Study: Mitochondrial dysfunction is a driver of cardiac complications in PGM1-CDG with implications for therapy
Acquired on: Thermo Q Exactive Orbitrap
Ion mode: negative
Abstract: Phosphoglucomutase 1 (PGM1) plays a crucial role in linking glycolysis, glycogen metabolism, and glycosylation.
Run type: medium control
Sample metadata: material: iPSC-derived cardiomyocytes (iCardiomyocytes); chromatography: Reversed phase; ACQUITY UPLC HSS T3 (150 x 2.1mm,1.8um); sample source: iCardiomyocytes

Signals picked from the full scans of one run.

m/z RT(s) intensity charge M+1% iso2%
879.041 62 4.7e6 1 23 7
961.042 62 3.8e6 1 30 6
619.020 62 1.6e6 1 19 -
1043.042 62 1.4e6 1 29 14
756.038 62 9.1e5 2 49 -
70.340 62 6.9e5 - - -
674.037 62 5.0e5 1 26 -
1002.042 62 5.0e5 2 66 -
79.451 62 4.9e5 - - -
879.543 62 4.7e5 - - -
961.543 62 4.6e5 - - -
947.027 62 4.6e5 1 36 -
715.539 62 4.1e5 - - -
797.039 62 9.2e6 1 21 6
537.017 62 2.0e6 1 15 -
838.040 62 1.0e6 2 55 -
920.041 62 9.0e5 2 63 -
783.024 62 7.6e5 1 20 -
977.015 62 7.3e5 1 24 -
797.541 62 5.8e5 - - -
805.026 62 5.8e5 2 51 -
764.025 62 3.7e5 - - -
567.007 63 3.7e6 - - -
731.011 63 2.3e6 - - -
928.028 63 5.4e5 2 71 -
611.041 63 3.6e5 - - -
649.009 63 2.9e6 1 21 6
365.031 63 1.6e6 1 11 15
403.000 64 5.5e6 1 9 7
813.013 64 2.1e6 1 24 8
283.028 64 2.0e6 1 7 -
447.035 64 1.7e6 1 19 13
895.014 64 1.2e6 1 26 12
305.032 64 4.2e5 - - -
485.003 64 5.2e6 1 13 6
320.996 64 5.0e6 1 10 7
238.994 64 1.0e6 - - -
665.123 64 9.9e5 1 24 -
145.098 64 7.8e5 - - -
747.125 64 7.3e5 - - -
